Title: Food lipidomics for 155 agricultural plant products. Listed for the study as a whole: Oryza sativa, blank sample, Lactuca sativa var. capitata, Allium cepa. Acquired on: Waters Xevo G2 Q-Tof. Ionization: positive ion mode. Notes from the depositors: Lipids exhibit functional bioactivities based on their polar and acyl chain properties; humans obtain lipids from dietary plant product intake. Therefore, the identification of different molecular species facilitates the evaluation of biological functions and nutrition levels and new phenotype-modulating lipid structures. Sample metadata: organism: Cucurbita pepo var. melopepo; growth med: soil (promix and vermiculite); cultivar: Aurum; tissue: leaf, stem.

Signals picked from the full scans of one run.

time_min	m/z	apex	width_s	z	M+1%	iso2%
1.55	533.353	5.9e2	2	1	18	-
1.55	1277.687	4.9e2	2	-	-	-
1.55	958.528	4.3e2	3	-	-	-
1.55	583.417	6.4e2	3	-	-	-
1.55	301.221	5.2e2	2	-	-	-
1.55	316.291	3.6e2	3	-	-	-
1.55	584.429	3.0e2	1	-	-	-
1.56	521.344	1.1e3	2	1	13	-
1.56	958.029	7.6e2	4	-	-	-
1.56	374.316	6.4e2	4	-	-	-
1.56	1276.727	4.7e2	3	-	-	-
1.56	957.276	4.7e2	4	-	-	-
1.56	1276.043	4.5e2	3	3	172	-
1.56	1277.389	5.7e2	4	-	-	-
1.57	957.782	8.8e2	3	-	-	-
1.57	957.531	7.5e2	2	-	-	-
1.57	1277.037	6.4e2	3	1	43	-
1.57	533.344	4.1e2	2	-	-	-
1.57	234.054	3.1e2	1	-	-	-
1.58	170.131	7.4e2	3	-	-	-
1.58	1276.697	7.0e2	4	1	31	-
1.58	354.274	5.2e2	2	-	-	-
1.58	957.498	9.9e2	1	-	-	-
1.58	1277.365	4.8e2	2	-	-	-
1.59	601.429	1.2e3	3	-	-	-
1.59	146.983	5.7e2	3	-	-	-
1.59	144.987	5.5e2	2	-	-	-
1.59	958.264	4.7e2	2	-	-	-
1.59	318.301	7.2e2	3	-	-	-
1.59	181.090	3.3e2	2	-	-	-
1.59	129.103	3.2e2	2	-	-	-
1.59	532.349	1.0e3	1	-	-	-
1.59	601.419	1.0e3	7	-	-	-
1.59	584.418	5.1e2	4	-	-	-
1.60	301.216	8.9e2	5	-	-	-
1.60	190.959	8.0e2	3	-	-	-
1.60	149.024	6.5e2	5	-	-	-
1.60	957.520	5.1e2	2	-	-	-
1.60	188.960	9.9e2	8	-	-	-
1.61	197.001	5.3e2	9	-	-	-
1.61	149.020	4.2e2	3	-	-	-
1.61	181.122	3.4e2	2	-	-	-
1.62	521.332	1.1e3	2	-	-	-
1.62	478.289	6.3e2	4	1	46	-
1.62	343.305	3.0e2	2	-	-	-
1.62	149.931	1.0e3	5	-	-	-
1.62	478.296	8.2e2	2	1	36	-
1.62	284.335	4.9e2	4	-	-	-
1.62	329.158	3.6e2	4	-	-	-
1.63	318.296	4.2e2	3	-	-	-
1.63	118.086	3.0e2	4	-	-	-
1.63	584.406	4.3e2	2	-	-	-
1.64	190.955	8.0e2	2	-	-	-
1.64	403.235	6.2e2	1	-	-	-
1.65	147.933	1.2e3	4	-	-	-
1.65	521.350	7.4e2	2	-	-	-
1.65	328.286	4.3e2	3	-	-	-
1.65	732.545	3.7e2	2	-	-	-
1.65	207.158	4.1e2	2	-	-	-
1.66	170.131	5.5e2	2	-	-	-
1.66	688.507	3.0e2	3	-	-	-
1.67	342.300	1.2e3	5	-	-	-
1.67	584.416	5.7e2	2	-	-	-
1.67	522.334	4.6e2	4	-	-	-
1.67	241.207	3.5e2	2	-	-	-
1.68	521.340	8.9e2	4	1	24	-
1.68	505.317	5.9e2	5	-	-	-
1.68	288.232	3.0e2	3	-	-	-
1.68	147.934	7.7e2	3	-	-	-
1.68	228.233	1.0e3	4	-	-	-
1.68	505.305	8.0e2	3	-	-	-
1.68	478.290	5.8e2	2	-	-	-
1.68	295.218	4.7e2	2	-	-	-
1.70	409.273	1.1e3	4	-	-	-
1.70	601.425	1.0e3	4	-	-	-
1.70	1283.009	8.2e2	2	-	-	-
1.70	602.420	5.1e2	4	-	-	-
1.70	1282.361	4.5e2	2	-	-	-
1.70	301.212	3.0e2	2	-	-	-
1.70	188.957	1.3e3	3	-	-	-
1.70	962.256	4.3e2	3	-	-	-
1.70	1282.691	3.9e2	2	-	-	-
1.70	199.169	3.4e2	2	-	-	-
1.70	600.474	2.9e2	4	-	-	-
1.71	196.999	4.0e2	6	-	-	-
1.71	962.501	3.8e2	2	-	-	-
1.71	688.492	3.5e2	2	1	61	-
1.71	583.419	7.9e2	2	-	-	-
1.71	619.428	6.6e2	7	-	-	-
1.71	279.229	3.6e2	2	-	-	-
1.72	188.961	8.4e2	4	-	-	-
1.72	326.375	9.6e2	3	-	-	-
1.73	326.380	1.3e3	3	1	20	-
1.73	226.161	7.3e2	3	-	-	-
1.73	615.402	4.6e2	4	-	-	-
1.73	171.151	4.3e2	2	-	-	-
1.73	633.411	4.7e2	4	-	-	-
1.73	351.260	3.4e2	1	-	-	-
1.73	190.958	9.7e2	5	-	-	-
1.74	170.125	3.7e2	3	-	-	-
